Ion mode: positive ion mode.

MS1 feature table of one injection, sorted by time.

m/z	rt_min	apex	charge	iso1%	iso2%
185.559	0.05	5.0e3	-	-	-
218.151	0.07	1.8e4	-	-	-
231.907	0.07	6.1e3	-	-	-
165.045	0.08	8.7e3	-	-	-
279.092	0.09	8.5e3	-	-	-
220.023	0.09	6.7e3	-	-	-
220.163	0.10	5.0e3	1	18	-
215.089	0.13	8.2e3	-	-	-
231.907	0.14	6.2e3	-	-	-
289.922	0.14	5.1e3	-	-	-
218.148	0.15	1.8e4	-	-	-
215.092	0.16	8.1e3	-	-	-
232.924	0.16	6.9e3	-	-	-
279.092	0.18	7.5e3	1	22	-
279.089	0.18	8.6e3	1	20	-
232.927	0.19	7.2e3	-	-	-
220.020	0.19	6.9e3	-	-	-
129.977	0.19	4.9e3	-	-	-
184.000	0.20	6.2e3	-	-	-
272.933	0.21	6.4e3	-	-	-
215.089	0.22	7.9e3	-	-	-
218.971	0.23	5.3e3	-	-	-
272.933	0.25	6.6e3	-	-	-
231.907	0.25	6.2e3	-	-	-
272.929	0.25	5.9e3	-	-	-
220.020	0.27	7.3e3	-	-	-
273.951	0.27	1.6e4	-	-	-
297.114	0.27	6.0e3	-	-	-
289.922	0.27	4.9e3	-	-	-
295.117	0.28	8.4e3	-	-	-
265.143	0.28	4.9e3	-	-	-
129.135	0.29	2.5e4	1	9	-
305.147	0.29	5.4e3	-	-	-
112.109	0.29	1.7e4	1	9	-
146.162	0.29	1.5e4	1	10	-
263.656	0.29	7.8e3	-	-	-
274.965	0.30	8.0e3	-	-	-
215.221	0.30	6.1e3	-	-	-
187.054	0.30	2.8e4	1	21	-
257.975	0.30	2.3e4	-	-	-
